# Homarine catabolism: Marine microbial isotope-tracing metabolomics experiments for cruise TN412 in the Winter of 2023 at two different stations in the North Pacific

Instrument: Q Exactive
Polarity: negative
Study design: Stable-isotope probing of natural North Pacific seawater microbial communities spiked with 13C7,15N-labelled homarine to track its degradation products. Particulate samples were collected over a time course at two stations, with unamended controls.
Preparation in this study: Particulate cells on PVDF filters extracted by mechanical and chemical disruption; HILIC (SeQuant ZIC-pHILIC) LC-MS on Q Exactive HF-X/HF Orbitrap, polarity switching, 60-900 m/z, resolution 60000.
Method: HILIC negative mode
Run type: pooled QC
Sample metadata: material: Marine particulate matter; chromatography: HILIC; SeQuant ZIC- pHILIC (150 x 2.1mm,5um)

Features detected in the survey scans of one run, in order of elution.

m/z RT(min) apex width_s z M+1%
132.019 15.82 5.3e4 35 - -
129.030 15.82 4.6e4 6 - -
255.100 15.82 4.6e4 33 - -
203.057 15.83 4.7e4 16 - -
61.002 15.85 1.6e5 5 - -
61.027 15.85 5.9e4 6 - -
61.004 15.85 4.6e4 5 - -
76.990 15.88 5.0e5 36 - -
81.045 15.88 4.0e5 7 - -
91.021 15.88 1.5e5 94 - -
252.921 15.88 1.2e5 41 - -
90.970 15.90 4.2e5 44 - -
88.987 15.90 8.9e4 12 - -
107.037 15.91 6.7e4 5 - -
164.065 15.91 5.0e4 30 - -
73.016 15.93 5.0e4 29 - -
78.918 15.94 5.3e4 39 - -
172.051 15.94 5.3e4 17 - -
137.071 15.94 4.9e4 20 - -
129.030 15.94 4.7e4 8 - -
72.992 15.94 4.6e4 24 - -
144.056 15.96 1.9e5 17 - -
175.024 15.96 1.1e5 12 - -
146.054 15.96 7.5e4 11 - -
95.060 15.96 5.4e4 18 - -
110.035 15.98 3.9e5 27 - -
189.078 15.98 2.1e5 34 - -
138.030 15.98 9.4e4 30 - -
61.027 15.98 7.3e4 18 - -
191.093 15.98 6.5e4 11 - -
94.040 15.98 6.2e4 10 - -
149.035 15.98 4.9e4 12 - -
131.035 15.99 5.1e5 16 - -
147.067 15.99 3.1e5 31 - -
149.046 15.99 2.2e5 31 - -
138.066 15.99 2.2e5 27 - -
108.056 15.99 1.3e5 30 - -
214.081 15.99 1.2e5 12 - -
140.046 15.99 1.1e5 27 - -
96.008 15.99 9.3e4 21 - -
127.050 15.99 9.2e4 8 - -
191.057 15.99 9.2e4 14 - -
228.089 15.99 8.6e4 11 - -
137.046 15.99 8.2e4 13 - -
179.057 15.99 7.6e4 16 - -
204.089 15.99 7.2e4 31 - -
151.062 15.99 6.9e4 23 - -
151.050 15.99 6.7e4 17 - -
243.100 15.99 6.5e4 13 - -
237.089 15.99 6.4e4 5 - -
84.044 15.99 6.1e4 26 - -
155.035 15.99 6.0e4 37 - -
115.014 15.99 5.8e4 7 - -
135.019 15.99 5.5e4 35 - -
165.041 15.99 5.3e4 31 - -
199.073 15.99 4.9e4 27 - -
182.047 15.99 4.6e4 8 - -
199.062 16.01 6.4e4 6 - -
122.071 16.01 5.8e4 33 - -
111.019 16.02 1.9e5 27 - -
137.035 16.02 1.6e5 47 - -
76.003 16.02 1.0e5 27 - -
117.020 16.02 7.3e4 21 - -
138.019 16.02 6.5e4 32 - -
219.088 16.02 5.7e4 28 - -
97.003 16.02 5.0e4 9 - -
176.046 16.02 5.0e4 31 - -
126.030 16.02 4.7e4 34 - -
140.965 16.04 8.9e4 31 - -
156.056 16.04 8.1e4 12 - -
172.070 16.04 5.0e4 11 - -
131.043 16.04 4.8e4 29 - -
61.004 16.09 4.8e4 5 - -
61.002 16.10 9.6e4 4 - -
152.046 16.13 9.8e4 5 - -
116.927 16.19 2.7e5 39 - -
72.008 16.23 7.1e4 43 - -
61.017 16.27 1.2e5 9 - -
66.008 16.29 3.4e5 16 - -
94.992 16.29 8.9e4 29 - -
123.055 16.31 2.7e5 17 - -
146.035 16.31 1.0e5 17 - -
256.947 16.31 9.5e4 14 - -
147.067 16.32 2.5e5 15 - -
210.078 16.32 8.4e4 16 - -
98.035 16.32 8.0e4 20 - -
176.046 16.32 6.1e4 14 - -
107.037 16.32 6.0e4 18 - -
242.873 16.32 5.5e4 12 - -
158.035 16.32 5.2e4 7 - -
90.970 16.34 4.8e5 17 - -
240.871 16.35 1.3e5 13 - -
234.872 16.35 8.8e4 14 - -
239.871 16.37 5.5e4 18 - -
171.138 16.37 5.4e4 10 - -
237.871 16.39 9.3e4 17 - -
162.893 16.39 5.0e4 17 - -
212.017 16.39 4.6e4 106 - -
61.017 16.40 2.4e5 6 - -
238.870 16.40 8.5e4 13 - -
61.027 16.40 7.7e4 24 - -
236.870 16.40 5.5e4 17 - -
159.893 16.40 5.0e4 10 - -
84.027 16.40 4.6e4 14 - -
116.927 16.42 4.9e5 13 - -
193.973 16.42 5.5e4 28 - -
158.071 16.43 6.3e4 7 - -
169.051 16.43 5.6e4 11 - -
61.001 16.48 3.9e5 34 - -
61.027 16.49 8.7e4 22 - -
220.938 16.51 6.9e4 13 - -
90.970 16.56 4.7e5 14 - -
171.138 16.59 4.6e4 27 - -
122.035 16.60 3.1e5 8 - -
61.003 16.60 1.4e5 8 - -
98.024 16.60 1.3e5 13 - -
130.040 16.62 3.1e5 8 - -
171.067 16.62 2.6e5 5 - -
186.078 16.62 1.3e5 6 - -
142.040 16.62 7.9e4 5 - -
151.050 16.62 6.0e4 8 - -
108.039 16.62 5.1e4 6 - -
78.918 16.64 5.0e4 13 - -
256.424 16.67 5.0e4 34 - -
61.017 16.71 2.1e5 11 - -
61.036 16.71 6.9e4 73 - -
61.017 16.73 1.1e5 6 - -
71.013 16.74 5.1e4 13 - -
130.040 16.76 1.3e5 8 - -
156.000 16.76 7.9e4 17 - -
120.056 16.77 1.7e5 15 - -
121.051 16.77 1.4e5 8 - -
121.040 16.77 7.8e4 8 - -
61.004 16.79 5.2e4 11 - -
256.922 16.79 4.8e4 23 - -
68.013 16.82 5.1e5 4 - -
132.056 16.82 4.1e5 7 - -
92.024 16.82 3.7e5 4 - -
82.029 16.82 3.2e5 4 - -
145.051 16.82 3.0e5 6 - -
148.051 16.82 2.6e5 7 - -
136.051 16.82 2.6e5 8 - -
122.035 16.82 2.5e5 5 - -
163.062 16.82 2.3e5 7 - -
110.035 16.82 2.0e5 9 - -
134.035 16.82 1.8e5 5 - -
95.024 16.82 1.7e5 7 - -
108.019 16.82 1.5e5 11 - -
159.067 16.82 1.4e5 10 - -
107.024 16.82 1.3e5 10 - -
133.051 16.82 1.3e5 8 - -
175.062 16.82 1.2e5 10 - -
138.066 16.82 1.1e5 9 - -
96.056 16.82 7.7e4 7 - -
189.078 16.82 7.4e4 12 - -
161.046 16.82 7.4e4 7 - -
111.019 16.82 7.0e4 10 - -
113.035 16.82 6.6e4 9 - -
94.029 16.82 4.9e4 14 - -
121.028 16.85 1.0e5 35 - -
76.990 16.87 5.4e5 85 - -
312.896 16.90 4.7e4 17 - -
157.051 16.91 1.1e5 8 - -
337.906 16.94 4.6e4 27 - -
61.017 16.96 2.8e5 23 - -
95.979 16.96 5.5e4 7 - -
117.928 16.98 1.6e5 35 - -
118.926 16.98 5.6e4 17 - -
107.035 17.06 3.2e5 4 - -
109.040 17.06 2.9e5 9 - -
65.013 17.06 2.5e5 5 - -
132.056 17.06 2.0e5 4 - -
90.009 17.06 1.0e5 4 - -
163.062 17.06 9.6e4 6 - -
131.035 17.06 9.3e4 5 - -
145.051 17.06 9.0e4 4 - -
122.035 17.06 8.7e4 4 - -
121.051 17.06 8.0e4 6 - -
171.067 17.06 7.2e4 11 - -
175.062 17.06 6.4e4 7 - -
150.066 17.06 6.0e4 11 - -
151.039 17.06 5.8e4 16 - -
82.029 17.07 8.2e4 8 - -
107.024 17.07 7.1e4 9 - -
110.035 17.07 6.0e4 8 - -
61.017 17.09 1.3e5 19 - -
194.905 17.10 8.8e4 31 - -
61.005 17.10 4.7e4 9 - -
61.001 17.12 1.3e5 10 - -
61.027 17.12 7.0e4 23 - -
99.925 17.15 7.0e4 59 - -
131.035 17.16 9.1e4 4 - -
256.423 17.19 4.6e4 12 - -
214.081 17.21 1.4e5 48 - -
61.002 17.26 1.8e5 3 - -
117.928 17.27 1.7e5 25 - -
114.933 17.30 7.6e4 51 - -
61.017 17.37 6.1e4 10 - -
220.944 17.38 6.6e4 103 - -
61.004 17.40 5.1e4 17 - -
